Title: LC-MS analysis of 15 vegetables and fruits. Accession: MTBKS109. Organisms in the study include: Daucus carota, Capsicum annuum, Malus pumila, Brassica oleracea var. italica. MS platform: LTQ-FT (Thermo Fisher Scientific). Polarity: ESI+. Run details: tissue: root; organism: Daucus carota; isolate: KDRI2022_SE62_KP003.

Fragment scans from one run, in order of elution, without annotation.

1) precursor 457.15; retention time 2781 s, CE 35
413.12 | 100%

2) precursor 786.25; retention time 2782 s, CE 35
232.73 | 6%
273.90 | 8%
291.08 | 29%
308.14 | 100%
323.26 | 83%
341.03 | 31%
461.13 | 71%
616.47 | 5%
657.22 | 5%

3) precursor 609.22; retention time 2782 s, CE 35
173.22 | 4%
219.25 | 5%
341.13 | 5%
356.16 | 6%
378.05 | 5%
395.24 | 8%
412.96 | 7%
434.56 | 7%
439.30 | 5%
447.20 | 5%
449.08 | 8%
469.01 | 10%
471.21 | 5%
478.62 | 7%
494.43 | 19%
501.04 | 8%
522.25 | 100%
530.24 | 6%
539.15 | 6%
549.16 | 6%
557.01 | 10%
566.39 | 10%
575.11 | 14%
579.38 | 12%
581.05 | 6%
582.94 | 5%
592.31 | 16%
593.12 | 42%

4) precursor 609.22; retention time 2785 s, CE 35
327.09 | 6%
342.21 | 8%
393.55 | 5%
394.94 | 9%
434.54 | 10%
435.27 | 5%
449.16 | 15%
453.33 | 4%
471.03 | 5%
477.49 | 8%
494.32 | 24%
498.62 | 6%
522.25 | 100%
557.34 | 6%
563.05 | 5%
567.29 | 10%
573.35 | 6%
575.26 | 15%
576.30 | 7%
589.15 | 6%
592.76 | 24%
593.39 | 14%

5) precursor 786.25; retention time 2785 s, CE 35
233.01 | 5%
262.86 | 4%
291.08 | 25%
293.01 | 5%
308.05 | 100%
323.13 | 100%
341.20 | 26%
461.02 | 79%
615.06 | 4%
739.99 | 6%
744.62 | 4%
747.97 | 7%
767.64 | 10%

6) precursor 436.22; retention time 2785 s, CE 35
135.06 | 10%
136.11 | 9%
178.95 | 15%
211.13 | 24%
249.02 | 44%
250.10 | 33%
283.25 | 8%
289.13 | 10%
308.03 | 42%
322.14 | 9%
326.76 | 11%
339.25 | 10%
354.33 | 11%
363.76 | 22%
364.39 | 20%
372.78 | 25%
383.73 | 16%
384.36 | 14%
391.06 | 57%
392.08 | 28%
399.74 | 100%
401.30 | 29%
402.09 | 18%
409.02 | 12%
418.32 | 60%
419.15 | 45%
419.82 | 50%
428.55 | 41%

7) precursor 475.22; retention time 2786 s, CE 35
148.95 | 51%
154.98 | 7%
180.07 | 12%
200.86 | 10%
205.01 | 7%
209.09 | 42%
226.08 | 12%
226.85 | 12%
251.15 | 15%
253.08 | 7%
268.25 | 15%
285.32 | 13%
287.40 | 9%
303.14 | 10%
323.13 | 22%
370.97 | 14%
375.04 | 19%
387.46 | 14%
392.85 | 17%
411.14 | 7%
413.20 | 16%
415.00 | 50%
428.21 | 14%
431.31 | 15%
439.66 | 10%
447.02 | 28%
457.18 | 100%
458.41 | 30%

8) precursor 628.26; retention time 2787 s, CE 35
280.45 | 5%
381.27 | 6%
417.28 | 8%
435.37 | 5%
447.09 | 7%
448.29 | 5%
478.07 | 5%
495.99 | 6%
505.94 | 6%
507.13 | 6%
519.35 | 6%
542.47 | 8%
566.47 | 4%
570.60 | 6%
575.05 | 4%
583.34 | 14%
584.50 | 10%
585.33 | 5%
592.98 | 6%
609.41 | 17%
610.55 | 100%

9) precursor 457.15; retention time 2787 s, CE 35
413.49 | 27%
414.20 | 100%
440.35 | 8%

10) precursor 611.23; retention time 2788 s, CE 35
251.23 | 7%
277.02 | 9%
328.90 | 10%
353.59 | 8%
378.18 | 10%
395.04 | 23%
412.26 | 9%
423.29 | 11%
424.25 | 13%
454.30 | 10%
471.06 | 6%
477.33 | 27%
484.10 | 14%
494.29 | 29%
522.03 | 51%
523.35 | 100%
538.30 | 13%
556.33 | 9%
565.78 | 10%
567.37 | 61%
568.34 | 14%
569.21 | 15%
571.21 | 12%
576.26 | 7%
589.84 | 17%
594.01 | 52%
595.72 | 6%
596.82 | 7%

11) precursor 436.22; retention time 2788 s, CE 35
129.84 | 22%
135.01 | 9%
136.03 | 11%
145.01 | 15%
161.99 | 15%
178.96 | 30%
233.06 | 12%
248.89 | 18%
249.96 | 26%
256.94 | 13%
289.02 | 13%
293.07 | 11%
308.15 | 57%
339.28 | 12%
363.82 | 32%
366.13 | 17%
372.83 | 47%
384.15 | 10%
390.98 | 42%
399.83 | 100%
400.89 | 11%
402.24 | 27%
405.48 | 17%
418.47 | 12%
419.30 | 86%
420.16 | 23%
428.28 | 37%
428.99 | 35%

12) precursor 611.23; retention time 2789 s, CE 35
369.02 | 15%
378.22 | 12%
411.49 | 14%
423.12 | 34%
432.42 | 16%
436.13 | 10%
452.38 | 15%
478.45 | 14%
492.16 | 15%
493.99 | 15%
494.90 | 10%
510.36 | 37%
513.99 | 13%
522.28 | 88%
523.37 | 100%
538.36 | 56%
556.39 | 42%
557.62 | 21%
558.30 | 14%
567.10 | 30%
576.02 | 21%
586.30 | 19%
589.01 | 36%
589.86 | 45%
593.72 | 25%
594.40 | 44%
597.54 | 11%
603.33 | 15%

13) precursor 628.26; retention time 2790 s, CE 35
245.27 | 12%
286.17 | 7%
342.23 | 4%
409.23 | 14%
411.14 | 6%
435.27 | 9%
436.09 | 7%
447.93 | 19%
458.57 | 6%
468.19 | 4%
480.31 | 10%
491.34 | 17%
495.51 | 8%
500.16 | 7%
547.14 | 5%
556.63 | 15%
560.11 | 9%
566.21 | 5%
573.36 | 4%
582.87 | 20%
584.16 | 57%
585.10 | 14%
591.42 | 15%
592.98 | 16%
608.34 | 10%
609.60 | 78%
610.55 | 100%
611.40 | 5%

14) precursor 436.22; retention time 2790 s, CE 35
129.88 | 19%
134.98 | 20%
161.90 | 14%
179.00 | 35%
233.05 | 20%
248.72 | 18%
250.08 | 15%
256.96 | 14%
275.22 | 13%
308.07 | 65%
321.01 | 14%
337.27 | 15%
339.47 | 23%
363.74 | 39%
364.40 | 18%
372.69 | 28%
386.02 | 22%
390.98 | 82%
392.01 | 18%
396.80 | 20%
399.75 | 96%
400.81 | 15%
402.10 | 24%
405.57 | 40%
408.64 | 16%
418.43 | 26%
419.40 | 100%
428.29 | 58%

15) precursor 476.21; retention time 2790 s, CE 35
144.95 | 10%
165.10 | 12%
215.04 | 13%
217.15 | 15%
240.58 | 14%
241.23 | 23%
250.85 | 21%
258.74 | 100%
261.18 | 14%
277.16 | 12%
279.15 | 10%
282.06 | 11%
294.59 | 60%
297.07 | 15%
307.88 | 16%
316.71 | 10%
323.19 | 13%
347.10 | 12%
371.01 | 11%
400.31 | 11%
429.10 | 15%
430.90 | 26%
432.28 | 12%
440.24 | 20%
457.51 | 19%
458.29 | 17%
458.97 | 21%
468.32 | 11%

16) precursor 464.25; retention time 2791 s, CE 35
134.91 | 16%
156.91 | 7%
177.15 | 6%
185.00 | 5%
225.37 | 10%
230.92 | 35%
243.25 | 7%
248.74 | 68%
252.11 | 23%
261.13 | 20%
266.81 | 5%
271.37 | 7%
321.04 | 7%
335.18 | 12%
347.21 | 16%
365.18 | 35%
378.43 | 18%
383.10 | 100%
398.20 | 7%
400.51 | 12%
401.24 | 19%
404.22 | 23%
405.50 | 9%
414.85 | 12%
418.38 | 12%
429.11 | 5%
446.27 | 33%
447.33 | 20%

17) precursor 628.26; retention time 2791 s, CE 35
258.91 | 11%
284.16 | 20%
325.26 | 16%
327.17 | 14%
358.54 | 11%
367.52 | 15%
382.06 | 34%
385.35 | 18%
412.56 | 22%
433.67 | 10%
435.01 | 15%
441.23 | 48%
453.74 | 13%
454.89 | 28%
538.92 | 41%
548.79 | 41%
566.24 | 27%
575.09 | 40%
582.12 | 36%
583.89 | 94%
584.76 | 41%
592.73 | 71%
598.25 | 27%
599.43 | 15%
609.46 | 29%
610.26 | 100%
611.02 | 81%
613.74 | 21%

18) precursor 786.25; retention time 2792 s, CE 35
273.98 | 6%
291.21 | 25%
293.31 | 5%
308.15 | 100%
323.23 | 66%
341.12 | 9%
461.12 | 56%
657.13 | 6%
705.87 | 4%

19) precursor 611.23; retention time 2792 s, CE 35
351.41 | 9%
423.31 | 10%
432.42 | 9%
450.15 | 10%
464.12 | 15%
466.34 | 11%
478.07 | 16%
483.03 | 18%
494.20 | 19%
510.42 | 22%
514.15 | 10%
520.36 | 9%
522.44 | 100%
523.30 | 50%
526.29 | 13%
528.92 | 8%
538.27 | 12%
549.86 | 9%
556.21 | 32%
558.03 | 22%
566.08 | 15%
567.28 | 58%
569.25 | 41%
575.88 | 20%
593.78 | 32%
594.76 | 15%
595.40 | 9%
603.57 | 16%

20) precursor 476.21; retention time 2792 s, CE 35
161.12 | 16%
163.24 | 10%
164.84 | 49%
188.79 | 12%
199.08 | 14%
207.22 | 14%
209.72 | 21%
227.08 | 17%
241.13 | 13%
243.00 | 22%
258.40 | 56%
261.13 | 16%
268.90 | 23%
279.14 | 23%
294.93 | 86%
296.98 | 16%
335.14 | 12%
389.18 | 12%
390.36 | 20%
394.92 | 13%
396.49 | 12%
402.10 | 28%
413.20 | 13%
414.86 | 29%
430.91 | 32%
438.02 | 72%
458.35 | 100%
459.39 | 32%

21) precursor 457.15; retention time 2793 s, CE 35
296.29 | 4%
305.18 | 8%
306.04 | 8%
412.32 | 4%
413.26 | 15%
414.26 | 100%
439.26 | 4%
440.14 | 12%
442.65 | 4%

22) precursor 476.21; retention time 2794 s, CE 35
149.01 | 37%
161.07 | 15%
169.01 | 16%
178.97 | 43%
188.86 | 23%
194.94 | 17%
207.09 | 17%
222.88 | 28%
228.26 | 29%
258.74 | 98%
291.11 | 23%
295.09 | 29%
299.16 | 16%
308.27 | 24%
331.21 | 46%
338.49 | 17%
360.31 | 32%
413.27 | 33%
415.91 | 15%
430.69 | 18%
432.11 | 45%
433.10 | 28%
440.26 | 72%
448.08 | 19%
458.44 | 100%
459.26 | 48%
466.93 | 79%
467.62 | 23%

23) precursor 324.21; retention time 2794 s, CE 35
268.15 | 100%

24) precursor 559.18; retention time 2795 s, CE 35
168.99 | 13%
186.95 | 11%
198.97 | 10%
260.99 | 11%
281.15 | 42%
283.18 | 15%
293.13 | 46%
295.11 | 19%
305.12 | 42%
311.13 | 9%
317.29 | 9%
323.12 | 19%
335.23 | 40%
347.12 | 50%
369.16 | 16%
371.10 | 23%
389.23 | 26%
396.19 | 8%
397.28 | 14%
443.16 | 9%
475.06 | 10%
493.20 | 59%
505.32 | 12%
511.12 | 47%
515.30 | 14%
523.25 | 19%
529.19 | 100%
541.15 | 81%

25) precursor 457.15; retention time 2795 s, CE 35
305.11 | 14%
332.14 | 4%
413.42 | 23%
414.27 | 100%
422.20 | 4%
439.24 | 9%
440.22 | 19%

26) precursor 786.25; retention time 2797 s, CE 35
263.23 | 6%
277.07 | 5%
291.15 | 16%
308.16 | 100%
309.10 | 85%
312.15 | 6%
323.10 | 40%
324.10 | 35%
340.92 | 11%
342.01 | 11%
403.09 | 4%
461.05 | 58%
462.15 | 62%
656.42 | 7%
657.93 | 4%
725.52 | 4%
752.08 | 12%
768.80 | 7%

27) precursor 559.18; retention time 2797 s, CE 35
169.10 | 7%
199.12 | 14%
261.07 | 13%
264.95 | 12%
281.18 | 25%
291.07 | 8%
293.08 | 44%
295.16 | 18%
303.11 | 13%
305.04 | 36%
311.03 | 10%
317.14 | 13%
323.14 | 27%
335.14 | 20%
347.07 | 43%
371.20 | 13%
387.21 | 12%
389.06 | 21%
397.11 | 12%
401.41 | 7%
472.95 | 9%
475.28 | 21%
493.34 | 27%
511.12 | 33%
515.25 | 11%
529.13 | 100%
540.59 | 10%
541.20 | 35%

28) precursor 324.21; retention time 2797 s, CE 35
268.12 | 100%

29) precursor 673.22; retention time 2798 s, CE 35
323.29 | 14%
361.08 | 17%
427.09 | 12%
445.49 | 14%
451.04 | 12%
455.13 | 11%
465.35 | 23%
476.16 | 26%
486.24 | 12%
511.28 | 16%
517.20 | 20%
525.97 | 19%
541.56 | 63%
551.62 | 11%
566.22 | 28%
568.23 | 16%
581.44 | 16%
584.27 | 29%
587.63 | 11%
595.46 | 23%
597.51 | 21%
599.08 | 100%
619.65 | 31%
640.31 | 29%
645.56 | 83%
655.24 | 43%
658.05 | 51%
661.77 | 50%

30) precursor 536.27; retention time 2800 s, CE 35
199.23 | 10%
217.04 | 66%
231.13 | 10%
235.16 | 100%
253.06 | 40%
263.21 | 10%
270.91 | 16%
281.07 | 26%
317.05 | 16%
318.34 | 15%
329.34 | 10%
381.32 | 17%
404.59 | 17%
407.25 | 20%
415.33 | 16%
434.23 | 13%
446.93 | 14%
473.72 | 9%
482.20 | 42%
487.35 | 28%
500.15 | 32%
501.20 | 23%
503.91 | 38%
505.30 | 15%
518.29 | 70%
519.42 | 20%
526.82 | 23%
527.50 | 20%

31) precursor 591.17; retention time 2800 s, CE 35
180.50 | 8%
208.89 | 15%
243.04 | 7%
264.11 | 13%
284.12 | 7%
289.20 | 9%
322.33 | 15%
323.71 | 20%
331.43 | 15%
353.14 | 11%
367.23 | 8%
380.74 | 12%
410.99 | 8%
414.49 | 23%
461.38 | 10%
487.46 | 13%
503.40 | 17%
505.01 | 8%
528.17 | 8%
533.17 | 11%
537.10 | 16%
544.73 | 12%
547.38 | 100%
549.80 | 11%
554.94 | 35%
555.66 | 9%
572.74 | 19%
573.42 | 36%

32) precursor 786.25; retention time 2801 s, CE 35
232.92 | 6%
241.92 | 4%
249.19 | 8%
270.11 | 5%
290.12 | 6%
291.23 | 6%
292.18 | 24%
308.10 | 100%
309.18 | 25%
323.14 | 52%
324.19 | 45%
340.94 | 7%
342.04 | 8%
345.00 | 6%
460.90 | 23%
462.26 | 57%
522.96 | 6%
615.45 | 7%
625.29 | 6%
631.15 | 6%
658.12 | 5%
665.97 | 8%
680.11 | 7%
698.04 | 5%
741.44 | 9%
742.47 | 4%
769.54 | 5%
777.88 | 6%

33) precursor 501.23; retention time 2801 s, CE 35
167.08 | 8%
189.03 | 5%
234.99 | 19%
253.18 | 72%
255.15 | 5%
329.19 | 9%
357.29 | 18%
369.21 | 5%
378.86 | 8%
380.21 | 6%
415.34 | 9%
439.29 | 11%
443.34 | 18%
455.48 | 4%
457.31 | 100%
458.45 | 5%
463.16 | 8%
465.08 | 12%
483.06 | 46%
491.65 | 12%
492.29 | 5%

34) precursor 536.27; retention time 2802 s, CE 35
158.88 | 5%
160.88 | 18%
169.23 | 25%
175.16 | 15%
181.07 | 8%
195.27 | 8%
199.07 | 5%
217.09 | 65%
218.98 | 12%
235.08 | 100%
252.98 | 27%
271.04 | 14%
317.14 | 14%
353.12 | 8%
396.82 | 5%
406.38 | 5%
415.11 | 22%
417.50 | 5%
429.01 | 14%
439.50 | 5%
454.88 | 27%
465.41 | 7%
483.16 | 27%
500.36 | 16%
501.06 | 8%
507.37 | 7%
518.33 | 30%
519.18 | 28%

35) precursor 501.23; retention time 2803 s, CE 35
161.12 | 6%
189.19 | 7%
217.13 | 16%
235.22 | 17%
251.17 | 6%
253.19 | 70%
329.34 | 5%
357.17 | 16%
368.00 | 4%
397.31 | 5%
399.35 | 5%
415.28 | 10%
419.33 | 6%
437.13 | 6%
438.57 | 4%
439.34 | 16%
441.01 | 6%
443.24 | 11%
457.28 | 100%
482.79 | 23%
483.49 | 16%

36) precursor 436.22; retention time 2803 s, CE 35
134.97 | 43%
137.05 | 100%
153.13 | 24%
230.79 | 7%
236.16 | 12%
248.88 | 56%
277.02 | 8%
279.26 | 11%
284.03 | 20%
291.04 | 10%
298.88 | 8%
337.09 | 9%
347.16 | 8%
355.23 | 12%
364.90 | 15%
368.37 | 14%
371.06 | 13%
372.44 | 9%
373.10 | 10%
382.97 | 80%
390.54 | 18%
391.14 | 73%
400.45 | 29%
401.18 | 41%
417.45 | 64%
418.27 | 57%
419.03 | 16%
428.61 | 17%

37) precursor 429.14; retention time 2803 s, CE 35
132.94 | 13%
154.83 | 15%
176.94 | 16%
180.99 | 100%
185.05 | 8%
199.82 | 9%
210.89 | 7%
221.06 | 24%
239.12 | 16%
243.14 | 41%
244.07 | 10%
264.47 | 11%
289.46 | 7%
297.28 | 8%
299.10 | 7%
307.76 | 9%
339.86 | 7%
343.43 | 8%
369.19 | 10%
371.13 | 7%
383.11 | 16%
384.27 | 8%
385.21 | 21%
410.36 | 44%
411.25 | 49%
412.18 | 9%
414.31 | 7%
420.93 | 11%

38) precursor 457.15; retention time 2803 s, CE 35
305.11 | 27%
413.21 | 100%
439.18 | 47%

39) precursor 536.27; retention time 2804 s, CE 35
160.95 | 9%
163.28 | 5%
175.19 | 24%
177.41 | 5%
184.97 | 8%
188.97 | 11%
216.97 | 91%
219.14 | 12%
235.16 | 100%
236.99 | 16%
253.09 | 59%
372.24 | 5%
396.01 | 5%
397.20 | 11%
407.46 | 8%
415.04 | 5%
457.16 | 5%
461.18 | 6%
465.36 | 16%
483.11 | 36%
499.81 | 6%
501.05 | 7%
506.12 | 7%
518.22 | 31%
519.28 | 5%
522.24 | 5%
525.75 | 19%
527.46 | 4%

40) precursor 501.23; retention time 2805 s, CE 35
189.15 | 8%
216.96 | 6%
235.09 | 17%
253.03 | 95%
415.34 | 7%
457.29 | 100%
465.17 | 5%
483.11 | 28%

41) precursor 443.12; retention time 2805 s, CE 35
149.00 | 7%
176.98 | 12%
194.99 | 100%
398.28 | 6%
399.33 | 5%
425.20 | 5%

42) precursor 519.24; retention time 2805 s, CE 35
152.96 | 5%
162.99 | 10%
170.09 | 8%
179.80 | 6%
193.02 | 8%
269.17 | 5%
270.93 | 21%
290.97 | 8%
315.27 | 5%
332.93 | 11%
339.05 | 10%
341.35 | 6%
349.40 | 5%
365.03 | 14%
370.12 | 8%
377.25 | 6%
395.35 | 26%
409.41 | 11%
427.74 | 7%
431.49 | 5%
472.75 | 6%
475.20 | 17%
483.15 | 29%
487.51 | 8%
489.17 | 11%
501.14 | 100%
502.14 | 6%
509.85 | 8%

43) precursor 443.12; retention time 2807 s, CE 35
148.92 | 6%
176.97 | 12%
194.96 | 100%
398.23 | 5%
425.30 | 5%

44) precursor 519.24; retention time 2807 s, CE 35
200.03 | 6%
211.10 | 6%
271.12 | 29%
283.13 | 7%
293.02 | 11%
294.27 | 7%
314.01 | 5%
333.09 | 14%
339.03 | 21%
347.05 | 7%
365.13 | 20%
395.46 | 11%
433.37 | 15%
439.45 | 6%
446.59 | 5%
456.94 | 19%
464.68 | 12%
471.35 | 6%
473.13 | 6%
474.14 | 13%
475.26 | 39%
483.36 | 27%
487.33 | 5%
499.48 | 4%
500.43 | 27%
501.21 | 100%
509.80 | 10%
510.75 | 6%

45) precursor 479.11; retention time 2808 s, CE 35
231.06 | 5%
271.04 | 5%
393.20 | 6%
435.15 | 100%

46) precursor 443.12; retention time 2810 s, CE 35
148.96 | 8%
177.01 | 12%
194.98 | 100%
425.10 | 4%

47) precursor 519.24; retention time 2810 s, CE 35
163.07 | 8%
209.90 | 15%
255.22 | 9%
262.38 | 8%
263.08 | 8%
265.08 | 8%
295.02 | 8%
346.90 | 13%
349.31 | 8%
374.09 | 12%
395.08 | 21%
397.47 | 8%
403.02 | 16%
413.20 | 11%
421.30 | 8%
431.63 | 8%
433.48 | 9%
469.23 | 8%
473.24 | 13%
475.07 | 31%
476.48 | 11%
483.18 | 38%
492.91 | 16%
501.11 | 100%
502.78 | 8%
509.83 | 13%
510.78 | 25%
511.72 | 12%

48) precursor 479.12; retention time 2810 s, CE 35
231.06 | 5%
393.09 | 5%
435.14 | 100%

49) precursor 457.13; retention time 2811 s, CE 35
209.06 | 8%
287.15 | 10%
289.06 | 47%
295.15 | 7%
304.99 | 10%
397.30 | 9%
413.13 | 100%
438.63 | 14%
439.27 | 42%

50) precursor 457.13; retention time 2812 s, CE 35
208.95 | 7%
244.98 | 4%
289.05 | 23%
305.07 | 12%
368.63 | 5%
371.04 | 5%
373.16 | 6%
403.47 | 5%
411.41 | 5%
413.22 | 100%
438.60 | 14%
439.30 | 37%

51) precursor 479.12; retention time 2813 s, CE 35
231.06 | 5%
271.01 | 4%
393.23 | 5%
435.17 | 100%
